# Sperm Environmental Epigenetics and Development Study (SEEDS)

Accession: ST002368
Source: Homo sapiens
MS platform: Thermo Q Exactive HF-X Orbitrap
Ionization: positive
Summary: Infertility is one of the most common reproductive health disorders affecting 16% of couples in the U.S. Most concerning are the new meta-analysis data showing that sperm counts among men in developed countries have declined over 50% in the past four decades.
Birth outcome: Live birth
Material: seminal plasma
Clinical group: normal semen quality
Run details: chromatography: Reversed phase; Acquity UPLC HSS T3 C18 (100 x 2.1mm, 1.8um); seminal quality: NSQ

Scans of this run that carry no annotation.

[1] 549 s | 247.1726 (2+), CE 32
BEGIN PEAKS
247.173 [17%]
238.669 [25%]
238.167 [100%]
229.663 [6%]
229.162 [22%]
224.672 [9%]
224.170 [34%]
216.174 [6%]
215.663 [4%]
215.165 [13%]
208.150 [6%]
181.114 [8%]
175.118 [5%]
167.118 [14%]
132.079 [5%]
114.103 [10%]
112.087 [5%]
110.083 [4%]
71.086 [5%]
70.065 [8%]
END PEAKS

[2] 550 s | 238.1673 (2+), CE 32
BEGIN PEAKS
458.297 [6%]
415.298 [5%]
414.311 [3%]
388.288 [6%]
262.217 [6%]
238.168 [100%]
229.663 [14%]
229.163 [54%]
224.672 [15%]
224.170 [57%]
224.066 [9%]
216.173 [8%]
215.662 [11%]
215.165 [30%]
208.150 [6%]
207.166 [4%]
202.176 [5%]
181.115 [13%]
175.118 [8%]
172.110 [5%]
167.619 [5%]
167.118 [24%]
159.120 [7%]
146.095 [5%]
145.122 [7%]
133.087 [4%]
132.079 [8%]
114.103 [17%]
112.087 [11%]
110.083 [4%]
99.080 [6%]
95.086 [4%]
72.081 [3%]
71.086 [8%]
70.065 [14%]
55.055 [8%]
END PEAKS

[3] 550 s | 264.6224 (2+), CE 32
BEGIN PEAKS
391.176 [3%]
373.167 [7%]
274.133 [4%]
273.629 [9%]
264.623 [100%]
255.616 [3%]
251.081 [3%]
251.014 [5%]
250.626 [4%]
247.172 [2%]
246.617 [2%]
246.157 [7%]
242.627 [2%]
242.117 [6%]
241.619 [10%]
237.120 [3%]
236.455 [2%]
234.458 [2%]
234.118 [2%]
233.114 [5%]
227.452 [4%]
220.995 [5%]
219.626 [2%]
215.110 [4%]
208.882 [3%]
206.105 [2%]
202.987 [3%]
156.077 [8%]
110.071 [15%]
107.086 [2%]
95.086 [2%]
95.060 [2%]
84.960 [3%]
83.085 [2%]
83.060 [2%]
81.070 [3%]
END PEAKS

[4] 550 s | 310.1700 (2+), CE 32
BEGIN PEAKS
317.209 [7%]
299.201 [8%]
251.128 [12%]
156.077 [27%]
149.096 [9%]
121.101 [15%]
110.072 [13%]
93.070 [6%]
85.028 [100%]
79.054 [4%]
60.081 [6%]
END PEAKS

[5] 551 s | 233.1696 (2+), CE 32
BEGIN PEAKS
285.019 [4%]
224.663 [6%]
224.164 [32%]
220.996 [7%]
219.023 [49%]
215.158 [35%]
215.107 [13%]
210.165 [11%]
205.122 [12%]
205.013 [24%]
201.160 [7%]
201.046 [100%]
200.655 [22%]
191.651 [7%]
191.061 [18%]
189.017 [14%]
187.111 [8%]
187.002 [9%]
183.033 [5%]
175.000 [5%]
173.613 [7%]
173.049 [79%]
171.007 [7%]
169.103 [6%]
167.112 [5%]
155.084 [7%]
155.038 [23%]
149.061 [7%]
135.045 [13%]
131.086 [5%]
119.085 [5%]
99.080 [14%]
84.960 [13%]
84.080 [10%]
83.086 [9%]
55.055 [9%]
END PEAKS

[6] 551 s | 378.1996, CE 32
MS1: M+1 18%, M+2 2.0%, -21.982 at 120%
BEGIN PEAKS
378.197 [100%]
265.116 [26%]
247.105 [8%]
219.110 [4%]
154.084 [9%]
152.032 [2%]
END PEAKS

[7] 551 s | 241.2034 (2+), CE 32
BEGIN PEAKS
343.266 [13%]
342.264 [93%]
241.204 [100%]
183.913 [8%]
140.144 [13%]
123.117 [46%]
95.086 [6%]
84.081 [8%]
81.070 [19%]
67.054 [4%]
58.065 [95%]
END PEAKS

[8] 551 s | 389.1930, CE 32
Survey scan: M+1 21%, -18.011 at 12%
BEGIN PEAKS
389.193 [100%]
371.182 [3%]
272.100 [1%]
84.081 [1%]
END PEAKS

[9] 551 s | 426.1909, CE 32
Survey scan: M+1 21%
BEGIN PEAKS
412.176 [95%]
394.165 [100%]
368.190 [6%]
329.139 [9%]
319.154 [11%]
311.126 [4%]
301.143 [19%]
283.135 [6%]
271.096 [16%]
253.086 [20%]
235.076 [7%]
206.070 [4%]
140.002 [10%]
110.071 [5%]
END PEAKS

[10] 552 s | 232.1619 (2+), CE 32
BEGIN PEAKS
364.236 [8%]
363.225 [29%]
319.239 [12%]
234.149 [14%]
219.028 [17%]
217.955 [18%]
214.647 [6%]
214.153 [16%]
214.098 [6%]
213.960 [7%]
209.159 [9%]
205.008 [6%]
201.924 [12%]
201.042 [18%]
200.655 [26%]
200.154 [100%]
199.943 [11%]
191.149 [18%]
183.913 [35%]
182.117 [10%]
174.127 [8%]
173.616 [7%]
173.113 [58%]
173.082 [10%]
173.049 [16%]
143.071 [22%]
131.084 [8%]
108.082 [7%]
100.112 [11%]
86.097 [14%]
85.028 [21%]
84.960 [8%]
84.081 [42%]
83.085 [42%]
81.070 [7%]
55.055 [29%]
END PEAKS

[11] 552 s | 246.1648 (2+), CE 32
BEGIN PEAKS
347.246 [8%]
288.196 [9%]
238.168 [25%]
237.161 [8%]
231.970 [22%]
229.163 [5%]
228.149 [5%]
224.170 [8%]
217.954 [49%]
213.959 [35%]
203.939 [18%]
201.923 [21%]
199.943 [35%]
196.120 [18%]
187.617 [7%]
187.115 [39%]
186.136 [9%]
185.929 [15%]
183.912 [100%]
183.875 [5%]
175.119 [6%]
168.925 [10%]
167.919 [8%]
165.902 [6%]
162.128 [9%]
157.123 [23%]
145.087 [7%]
114.103 [29%]
87.100 [6%]
86.097 [8%]
83.085 [20%]
81.070 [7%]
72.081 [4%]
70.065 [6%]
55.054 [13%]
END PEAKS

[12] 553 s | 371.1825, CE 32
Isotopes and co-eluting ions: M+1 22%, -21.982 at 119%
BEGIN PEAKS
371.182 [100%]
93.070 [1%]
END PEAKS

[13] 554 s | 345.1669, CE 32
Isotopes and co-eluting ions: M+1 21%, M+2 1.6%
BEGIN PEAKS
345.167 [100%]
327.158 [4%]
END PEAKS

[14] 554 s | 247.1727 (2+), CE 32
BEGIN PEAKS
238.168 [47%]
233.067 [21%]
232.926 [11%]
229.195 [29%]
229.152 [37%]
229.076 [10%]
224.170 [12%]
219.025 [10%]
211.146 [16%]
201.162 [13%]
196.620 [11%]
187.617 [29%]
187.147 [10%]
187.114 [11%]
184.910 [13%]
173.130 [10%]
159.116 [19%]
149.132 [11%]
147.117 [25%]
145.102 [38%]
135.116 [21%]
133.102 [100%]
131.087 [31%]
121.102 [27%]
119.086 [63%]
117.069 [11%]
114.101 [20%]
107.084 [21%]
105.070 [44%]
95.085 [18%]
93.069 [20%]
91.054 [32%]
83.085 [18%]
81.070 [21%]
69.070 [12%]
55.054 [14%]
END PEAKS

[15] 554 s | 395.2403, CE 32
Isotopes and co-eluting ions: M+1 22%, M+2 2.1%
BEGIN PEAKS
395.241 [100%]
377.230 [15%]
END PEAKS

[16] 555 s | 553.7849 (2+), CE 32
BEGIN PEAKS
863.482 [7%]
862.480 [10%]
805.465 [12%]
707.399 [33%]
706.404 [100%]
690.373 [12%]
689.379 [46%]
688.395 [14%]
591.380 [9%]
579.347 [20%]
578.344 [72%]
574.356 [16%]
573.366 [17%]
556.332 [17%]
553.783 [49%]
544.770 [8%]
491.329 [9%]
478.765 [8%]
478.259 [20%]
463.319 [10%]
449.320 [10%]
417.313 [12%]
400.259 [12%]
383.158 [25%]
356.164 [12%]
355.161 [94%]
337.149 [36%]
284.089 [19%]
227.065 [17%]
226.119 [13%]
181.060 [15%]
129.102 [31%]
102.055 [17%]
101.071 [12%]
84.081 [8%]
84.045 [42%]
END PEAKS

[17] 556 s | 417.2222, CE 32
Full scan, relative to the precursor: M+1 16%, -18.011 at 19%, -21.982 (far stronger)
BEGIN PEAKS
417.222 [100%]
399.219 [2%]
373.198 [1%]
355.192 [1%]
END PEAKS

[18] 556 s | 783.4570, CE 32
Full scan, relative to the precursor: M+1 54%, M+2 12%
BEGIN PEAKS
411.205 [100%]
393.195 [32%]
375.185 [15%]
357.173 [15%]
349.169 [22%]
331.158 [10%]
END PEAKS

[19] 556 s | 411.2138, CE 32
BEGIN PEAKS
393.195 [100%]
375.184 [43%]
367.168 [8%]
357.173 [50%]
349.169 [64%]
339.161 [11%]
331.158 [39%]
313.147 [10%]
287.131 [5%]
END PEAKS

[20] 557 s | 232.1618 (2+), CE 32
BEGIN PEAKS
363.229 [37%]
345.218 [13%]
319.236 [27%]
302.210 [13%]
234.150 [35%]
223.156 [19%]
219.026 [18%]
217.955 [16%]
214.152 [25%]
213.959 [16%]
205.011 [14%]
201.044 [29%]
200.157 [10%]
199.943 [13%]
186.094 [9%]
183.913 [44%]
182.119 [26%]
174.128 [12%]
173.614 [18%]
173.112 [100%]
173.081 [16%]
173.048 [23%]
157.100 [10%]
143.108 [8%]
143.071 [34%]
131.085 [18%]
86.096 [23%]
85.029 [29%]
84.960 [9%]
84.081 [63%]
83.086 [86%]
81.070 [18%]
55.055 [52%]
END PEAKS

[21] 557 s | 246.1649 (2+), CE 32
BEGIN PEAKS
347.245 [13%]
288.197 [23%]
246.161 [5%]
237.162 [8%]
233.069 [7%]
232.072 [5%]
231.969 [22%]
229.076 [5%]
228.154 [8%]
219.935 [5%]
217.954 [56%]
213.959 [37%]
203.938 [16%]
201.923 [23%]
199.944 [36%]
196.624 [9%]
196.120 [42%]
187.616 [14%]
187.115 [53%]
185.927 [13%]
183.948 [5%]
183.912 [100%]
168.926 [5%]
167.917 [7%]
165.900 [6%]
162.128 [18%]
161.122 [5%]
157.125 [5%]
145.086 [13%]
114.103 [54%]
109.065 [6%]
83.086 [38%]
81.070 [11%]
72.081 [6%]
70.065 [6%]
55.055 [21%]
END PEAKS

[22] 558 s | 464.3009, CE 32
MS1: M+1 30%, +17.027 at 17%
BEGIN PEAKS
446.292 [10%]
420.310 [100%]
419.299 [6%]
364.232 [4%]
348.217 [11%]
336.253 [20%]
222.149 [6%]
184.097 [15%]
138.092 [8%]
86.097 [6%]
84.081 [11%]
81.070 [5%]
END PEAKS

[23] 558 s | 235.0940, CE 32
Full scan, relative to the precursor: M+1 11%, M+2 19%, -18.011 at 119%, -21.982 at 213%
BEGIN PEAKS
235.094 [100%]
220.986 [2%]
217.124 [3%]
207.055 [4%]
193.102 [4%]
189.044 [4%]
130.979 [2%]
107.122 [2%]
95.085 [2%]
93.070 [3%]
84.960 [4%]
52.919 [2%]
END PEAKS

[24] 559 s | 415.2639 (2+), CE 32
BEGIN PEAKS
479.310 [14%]
462.304 [19%]
461.301 [100%]
443.294 [15%]
417.310 [26%]
406.254 [10%]
397.757 [25%]
397.262 [60%]
388.754 [42%]
388.246 [91%]
379.745 [28%]
379.242 [77%]
379.141 [11%]
370.737 [8%]
370.238 [31%]
366.256 [9%]
365.245 [16%]
357.247 [15%]
356.239 [12%]
348.238 [11%]
332.219 [19%]
315.198 [19%]
298.189 [9%]
297.182 [41%]
279.178 [11%]
213.128 [24%]
145.101 [10%]
131.087 [8%]
105.070 [10%]
95.086 [19%]
93.071 [11%]
86.096 [10%]
85.066 [8%]
84.081 [78%]
81.070 [17%]
69.070 [9%]
END PEAKS

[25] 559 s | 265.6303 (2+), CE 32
BEGIN PEAKS
283.027 [12%]
274.636 [19%]
265.630 [100%]
256.624 [12%]
251.040 [41%]
245.046 [12%]
242.627 [12%]
237.908 [39%]
233.118 [14%]
232.994 [22%]
220.995 [32%]
219.900 [12%]
217.792 [11%]
215.107 [11%]
202.984 [23%]
156.076 [13%]
110.071 [22%]
95.085 [16%]
84.959 [32%]
81.070 [19%]
60.036 [12%]
53.437 [8%]
END PEAKS

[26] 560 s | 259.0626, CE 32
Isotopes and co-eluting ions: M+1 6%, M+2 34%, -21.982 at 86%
BEGIN PEAKS
245.047 [100%]
243.031 [8%]
227.036 [20%]
225.020 [5%]
179.016 [5%]
72.937 [5%]
END PEAKS

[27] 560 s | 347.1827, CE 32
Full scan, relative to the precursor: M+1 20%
BEGIN PEAKS
347.183 [100%]
329.171 [3%]
END PEAKS

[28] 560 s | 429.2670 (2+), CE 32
BEGIN PEAKS
489.309 [7%]
463.323 [20%]
446.313 [12%]
445.316 [61%]
420.763 [11%]
420.262 [25%]
411.761 [36%]
411.255 [90%]
411.139 [22%]
404.277 [9%]
402.752 [10%]
402.252 [36%]
397.130 [13%]
393.240 [9%]
389.262 [16%]
386.270 [28%]
380.255 [15%]
333.221 [11%]
332.222 [8%]
315.195 [19%]
297.183 [27%]
245.160 [7%]
213.125 [10%]
175.116 [7%]
173.096 [7%]
171.082 [7%]
162.128 [7%]
159.080 [7%]
114.103 [100%]
112.087 [9%]
107.086 [7%]
84.081 [7%]
81.070 [11%]
72.081 [10%]
70.065 [13%]
67.054 [7%]
END PEAKS

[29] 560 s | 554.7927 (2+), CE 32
BEGIN PEAKS
864.512 [11%]
807.493 [9%]
709.421 [25%]
708.419 [100%]
692.408 [11%]
691.394 [42%]
690.402 [15%]
593.392 [7%]
581.362 [16%]
580.358 [62%]
576.368 [15%]
575.379 [15%]
558.357 [19%]
554.793 [43%]
545.785 [8%]
479.768 [8%]
479.270 [14%]
465.338 [9%]
456.242 [13%]
420.318 [8%]
419.331 [15%]
402.299 [11%]
383.156 [19%]
356.164 [12%]
355.160 [80%]
337.149 [33%]
336.255 [10%]
284.088 [17%]
227.065 [14%]
226.122 [10%]
181.060 [10%]
129.102 [29%]
102.055 [15%]
101.071 [10%]
84.081 [7%]
84.044 [31%]
END PEAKS

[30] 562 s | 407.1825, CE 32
BEGIN PEAKS
389.163 [100%]
371.153 [44%]
353.143 [14%]
345.129 [6%]
327.121 [6%]
319.160 [11%]
301.148 [11%]
265.074 [7%]
263.094 [5%]
247.063 [7%]
245.085 [7%]
239.058 [4%]
223.065 [5%]
221.047 [10%]
179.038 [5%]
165.021 [6%]
END PEAKS

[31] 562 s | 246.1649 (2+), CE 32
BEGIN PEAKS
347.245 [15%]
288.196 [21%]
237.160 [9%]
231.971 [21%]
228.184 [9%]
228.108 [4%]
221.178 [6%]
217.953 [51%]
213.959 [32%]
203.939 [14%]
201.923 [22%]
199.943 [34%]
196.623 [9%]
196.120 [46%]
187.617 [12%]
187.150 [5%]
187.115 [57%]
186.133 [8%]
185.927 [12%]
183.912 [100%]
175.118 [7%]
172.119 [5%]
168.925 [6%]
167.918 [4%]
165.902 [5%]
162.128 [20%]
145.087 [10%]
139.087 [5%]
114.103 [55%]
109.065 [6%]
87.079 [5%]
83.086 [37%]
81.070 [17%]
72.081 [6%]
70.065 [5%]
55.055 [25%]
END PEAKS

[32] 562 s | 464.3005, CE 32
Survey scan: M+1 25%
BEGIN PEAKS
464.304 [100%]
446.290 [19%]
428.282 [4%]
418.298 [3%]
400.284 [3%]
364.234 [2%]
348.217 [6%]
337.229 [2%]
261.185 [3%]
243.175 [2%]
238.142 [3%]
225.164 [3%]
222.150 [2%]
185.134 [2%]
184.097 [35%]
159.117 [3%]
158.117 [3%]
156.102 [7%]
145.101 [3%]
138.091 [23%]
133.101 [2%]
131.086 [3%]
119.087 [4%]
117.070 [2%]
112.113 [2%]
109.065 [2%]
107.086 [2%]
105.070 [3%]
95.086 [2%]
93.071 [3%]
91.054 [2%]
88.039 [2%]
86.096 [3%]
84.081 [2%]
81.070 [6%]
79.054 [2%]
END PEAKS

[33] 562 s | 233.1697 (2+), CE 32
BEGIN PEAKS
402.301 [5%]
224.666 [25%]
224.164 [100%]
215.660 [6%]
215.159 [24%]
210.668 [6%]
210.167 [31%]
201.162 [5%]
201.047 [6%]
167.112 [11%]
153.115 [7%]
84.081 [9%]
END PEAKS

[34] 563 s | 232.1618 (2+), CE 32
BEGIN PEAKS
364.232 [8%]
363.226 [40%]
328.191 [7%]
319.237 [28%]
302.777 [7%]
234.151 [29%]
224.166 [50%]
219.026 [16%]
217.955 [17%]
214.151 [29%]
210.170 [12%]
205.013 [10%]
201.925 [9%]
201.045 [35%]
199.943 [13%]
186.133 [8%]
183.913 [35%]
182.119 [29%]
174.129 [15%]
173.615 [22%]
173.112 [100%]
173.081 [13%]
173.051 [21%]
172.124 [8%]
159.116 [11%]
143.069 [34%]
131.085 [13%]
100.113 [9%]
86.097 [16%]
85.029 [27%]
84.960 [10%]
84.081 [76%]
83.085 [92%]
81.070 [10%]
55.055 [61%]
END PEAKS

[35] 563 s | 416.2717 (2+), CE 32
BEGIN PEAKS
463.316 [92%]
461.302 [24%]
445.306 [18%]
419.324 [22%]
398.760 [22%]
398.273 [44%]
389.758 [30%]
389.256 [93%]
388.749 [22%]
380.753 [30%]
380.252 [51%]
379.747 [21%]
371.743 [22%]
371.245 [67%]
370.739 [15%]
366.250 [22%]
362.240 [31%]
357.752 [16%]
357.246 [24%]
348.240 [30%]
339.233 [19%]
315.200 [20%]
299.197 [17%]
298.110 [16%]
297.184 [43%]
213.127 [15%]
145.102 [18%]
131.085 [21%]
107.086 [18%]
99.080 [18%]
95.086 [23%]
93.070 [20%]
84.081 [100%]
81.071 [40%]
79.054 [15%]
67.054 [18%]
END PEAKS

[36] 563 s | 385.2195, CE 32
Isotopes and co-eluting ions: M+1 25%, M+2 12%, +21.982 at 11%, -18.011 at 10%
BEGIN PEAKS
385.219 [100%]
367.192 [1%]
360.403 [1%]
349.183 [1%]
339.198 [1%]
173.129 [1%]
95.085 [1%]
81.070 [1%]
67.054 [1%]
END PEAKS

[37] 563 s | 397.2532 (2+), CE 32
BEGIN PEAKS
461.299 [50%]
443.287 [10%]
415.296 [10%]
397.252 [100%]
388.747 [9%]
388.242 [24%]
387.724 [13%]
379.744 [15%]
379.245 [41%]
370.740 [9%]
370.238 [23%]
365.247 [13%]
365.147 [8%]
356.732 [7%]
356.237 [19%]
347.738 [8%]
347.233 [16%]
338.729 [6%]
332.217 [7%]
325.195 [7%]
321.203 [7%]
315.200 [10%]
297.186 [20%]
279.176 [12%]
213.128 [10%]
187.112 [6%]
183.115 [8%]
105.070 [9%]
95.086 [11%]
91.054 [8%]
84.081 [29%]
81.070 [22%]
79.054 [9%]
75.279 [5%]
END PEAKS

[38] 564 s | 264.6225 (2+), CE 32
BEGIN PEAKS
391.180 [5%]
373.165 [5%]
367.168 [1%]
330.187 [1%]
280.633 [2%]
274.129 [4%]
273.628 [10%]
264.623 [100%]
256.111 [2%]
255.618 [5%]
251.003 [2%]
250.626 [3%]
250.046 [1%]
246.157 [2%]
243.123 [3%]
242.617 [4%]
242.111 [10%]
241.620 [7%]
237.123 [3%]
233.114 [2%]
232.998 [2%]
232.616 [2%]
227.452 [3%]
220.996 [4%]
219.628 [1%]
208.884 [3%]
202.983 [3%]
195.732 [1%]
156.079 [6%]
111.055 [1%]
110.071 [16%]
95.060 [3%]
83.060 [2%]
END PEAKS

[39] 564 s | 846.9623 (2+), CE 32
BEGIN PEAKS
1274.694 [3%]
1145.660 [3%]
1130.639 [3%]
1046.594 [2%]
1017.571 [2%]
888.514 [2%]
846.953 [100%]
838.439 [3%]
837.946 [3%]
774.420 [3%]
773.928 [4%]
760.419 [2%]
746.904 [3%]
647.331 [2%]
548.270 [4%]
419.226 [6%]
417.213 [3%]
363.165 [5%]
362.205 [2%]
315.168 [3%]
288.155 [5%]
276.133 [4%]
270.142 [5%]
240.136 [4%]
235.107 [6%]
234.109 [7%]
207.113 [12%]
201.124 [12%]
186.123 [8%]
173.128 [29%]
147.077 [4%]
130.050 [3%]
129.102 [26%]
129.066 [2%]
128.107 [2%]
120.081 [10%]
END PEAKS

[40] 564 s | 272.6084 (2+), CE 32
BEGIN PEAKS
272.609 [64%]
264.106 [17%]
263.604 [100%]
263.105 [11%]
258.901 [32%]
257.904 [9%]
257.135 [6%]
256.633 [12%]
255.171 [7%]
254.600 [14%]
254.160 [14%]
249.605 [10%]
241.103 [18%]
240.601 [62%]
240.102 [9%]
230.908 [8%]
230.163 [15%]
226.167 [6%]
220.883 [18%]
219.876 [7%]
218.868 [11%]
212.152 [12%]
211.148 [6%]
210.130 [9%]
202.912 [18%]
202.871 [8%]
170.104 [7%]
169.101 [8%]
156.089 [8%]
144.087 [7%]
143.085 [6%]
131.086 [8%]
130.073 [10%]
129.070 [7%]
110.072 [11%]
95.085 [7%]
END PEAKS
